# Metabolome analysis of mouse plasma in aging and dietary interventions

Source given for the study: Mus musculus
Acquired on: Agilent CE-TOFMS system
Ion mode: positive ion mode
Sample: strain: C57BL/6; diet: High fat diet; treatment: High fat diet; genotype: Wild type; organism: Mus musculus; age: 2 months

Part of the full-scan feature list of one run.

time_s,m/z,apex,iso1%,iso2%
1857,87.077,2.4e3,-,-
1857,267.234,2.2e3,-,-
1860,66.305,6.8e3,-,-
1860,531.383,2.3e3,-,-
1863,182.033,3.3e3,-,-
1864,425.219,6.6e3,-,-
1864,162.991,4.3e3,-,-
1864,201.112,2.3e3,-,-
1865,251.073,3.0e3,-,-
1865,129.029,8.8e3,-,-
1865,87.080,2.5e3,-,-
1866,197.229,2.2e3,-,-
1867,66.324,6.9e3,-,-
1867,67.167,3.4e3,-,-
1867,64.980,2.6e3,-,-
1869,153.031,6.6e3,-,-
1869,425.212,6.0e3,-,-
1869,66.436,5.9e3,-,-
1869,69.055,8.6e3,-,-
1869,97.171,5.9e3,-,-
1869,87.042,3.6e3,-,-
1869,385.291,2.6e3,-,-
1870,64.984,2.7e3,-,-
1871,66.024,8.8e3,-,-
1871,66.888,3.4e3,-,-
1872,66.488,5.2e3,-,-
1872,107.072,3.7e3,-,-
1872,66.917,3.5e3,-,-
1872,66.945,3.5e3,-,-
1872,64.018,3.2e3,-,-
1873,93.051,3.6e3,-,-
1873,153.035,7.3e3,-,-
1873,101.013,2.6e3,-,-
1874,162.991,4.1e3,-,-
1874,201.112,2.3e3,-,-
1877,67.026,3.3e3,-,-
1877,66.964,3.4e3,-,-
1878,67.522,2.2e3,-,-
1879,67.465,2.3e3,-,-
1880,66.695,4.1e3,-,-
1880,267.228,2.3e3,-,-
1881,162.996,4.3e3,-,-
1881,93.053,3.3e3,-,-
1881,83.149,2.7e3,-,-
1881,164.984,2.2e3,-,-
1882,223.108,2.3e3,-,-
1883,66.024,8.5e3,-,-
1883,67.002,3.1e3,-,-
1884,66.465,5.4e3,-,-
1885,129.033,8.7e3,-,-
1885,87.079,2.5e3,-,-
1886,162.990,4.1e3,-,-
1886,66.822,3.6e3,-,-
1887,116.986,5.2e3,-,-
1887,66.794,3.7e3,-,-
1888,67.351,2.5e3,-,-
1888,83.035,2.2e3,-,-
1889,129.029,9.0e3,-,-
1889,51.106,2.3e3,-,-
1891,151.094,5.0e3,-,-
1891,93.050,3.4e3,-,-
1891,68.998,5.6e3,-,-
1892,297.245,2.5e3,-,-
1894,385.291,2.8e3,-,-
1895,66.700,4.1e3,-,-
1895,64.933,2.2e3,-,-
1897,93.053,3.3e3,-,-
1897,135.028,3.6e3,-,-
1898,297.239,2.8e3,-,-
1898,101.013,2.4e3,-,-
1899,66.559,4.9e3,-,-
1899,122.058,2.6e3,-,-
1899,66.286,7.6e3,-,-
1899,101.009,2.7e3,-,-
1900,93.049,3.6e3,-,-
1901,68.018,4.1e3,-,-
1901,67.257,2.7e3,-,-
1902,297.245,2.4e3,-,-
1903,66.029,8.8e3,-,-
1903,129.033,8.0e3,-,-
1903,107.069,3.4e3,-,-
1906,267.234,2.3e3,-,-
1907,182.038,3.0e3,-,-
1907,165.014,2.6e3,-,-
1907,164.985,2.3e3,-,-
1908,153.035,7.8e3,-,-
1908,129.033,7.6e3,-,-
1909,66.493,5.4e3,-,-
1909,116.996,4.7e3,-,-
1911,425.219,6.8e3,-,-
1911,297.239,2.5e3,31,-
1911,67.389,2.4e3,-,-
1911,165.008,2.5e3,-,-
1911,201.112,2.3e3,-,-
1912,83.149,2.5e3,-,-
1914,68.022,4.0e3,-,-
1915,93.053,3.3e3,-,-
1915,97.216,2.3e3,-,-
1917,165.014,2.6e3,-,-
1917,107.072,3.6e3,-,-
1918,111.995,2.4e3,-,-
1918,164.984,2.2e3,-,-
1919,116.996,5.9e3,-,-
1919,135.028,3.6e3,-,-
1919,84.962,2.9e3,-,-
1919,297.245,2.7e3,-,-
1919,101.009,2.3e3,-,-
1919,162.990,5.0e3,-,-
1920,66.230,8.2e3,-,-
1920,83.149,2.6e3,-,-
1920,64.895,2.3e3,-,-
1921,66.024,8.6e3,-,-
1921,68.017,4.2e3,-,-
1921,93.050,3.7e3,-,-
1921,385.291,2.6e3,-,-
1922,67.503,2.2e3,-,-
1923,116.986,4.3e3,-,-
1923,107.069,3.6e3,-,-
1925,66.231,8.4e3,-,-
1926,67.162,3.5e3,-,-
1926,165.008,2.8e3,-,-
1926,267.228,2.4e3,-,-
1927,311.254,5.0e3,-,-
1927,162.990,3.9e3,-,-
1927,68.023,3.9e3,-,-
1927,67.219,2.9e3,-,-
1927,122.058,2.3e3,-,-
1929,116.996,4.8e3,-,-
1929,66.512,5.0e3,-,-
1930,66.960,3.3e3,-,-
1930,183.211,2.8e3,-,-
1931,64.975,2.8e3,-,-
1932,129.033,8.3e3,-,-
1933,223.103,2.3e3,-,-
1934,66.277,7.2e3,-,-
1934,311.260,4.5e3,-,-
1934,66.785,3.9e3,-,-
1934,162.995,3.8e3,-,-
1935,153.031,7.3e3,-,-
1935,93.053,3.6e3,-,-
1935,67.313,2.8e3,-,-
1935,297.239,2.6e3,23,-
1936,201.112,2.2e3,-,-
1937,66.945,3.3e3,-,-
1937,67.257,2.9e3,-,-
1939,66.493,5.3e3,-,-
1939,101.013,2.6e3,-,-
1939,107.069,3.7e3,-,-
1940,182.033,3.5e3,-,-
1941,67.238,2.9e3,-,-
1941,385.291,2.6e3,-,-
1941,165.008,2.5e3,-,-
1941,101.009,2.4e3,-,-
1943,66.399,5.8e3,-,-
1943,129.033,8.8e3,-,-
1944,66.695,4.2e3,-,-
1945,251.073,2.8e3,-,-
1947,116.996,5.5e3,-,-
1947,201.111,2.8e3,-,-
1947,311.254,4.8e3,-,-
1947,68.021,4.0e3,-,-
1949,87.080,2.8e3,-,-
1949,267.228,2.7e3,-,-
1949,297.239,2.5e3,-,-
1949,129.029,8.7e3,-,-
1949,66.747,3.9e3,-,-
1952,182.038,2.6e3,-,-
1953,165.009,2.5e3,-,-
1953,137.032,2.2e3,-,-
1954,125.039,2.8e3,-,-
1955,66.230,8.5e3,-,-
1955,66.907,3.4e3,-,-
1955,67.342,2.6e3,-,-
1955,65.996,8.8e3,-,-
1957,164.985,2.5e3,-,-
1957,162.990,4.5e3,-,-
1957,64.020,2.8e3,-,-
1957,197.229,2.4e3,-,-
1959,66.465,5.2e3,-,-
1959,68.076,2.5e3,-,-
1960,267.228,2.3e3,-,-
1961,129.029,8.4e3,-,-
1961,66.029,8.4e3,-,-
1961,67.380,2.6e3,-,-
1962,66.230,8.2e3,-,-
1962,116.986,4.6e3,-,-
1962,117.010,2.9e3,-,-
1963,165.015,2.6e3,-,-
1963,267.234,2.6e3,-,-
1963,297.239,3.0e3,21,-
1963,101.009,2.4e3,-,-
1964,65.986,9.2e3,-,-
1964,162.995,3.6e3,-,-
1965,425.219,6.8e3,-,-
1965,97.171,4.0e3,-,-
1965,147.041,6.3e3,-,-
1968,162.991,4.0e3,-,-
1968,64.016,2.6e3,-,-
1968,201.112,2.3e3,-,-
1970,116.996,5.5e3,-,-
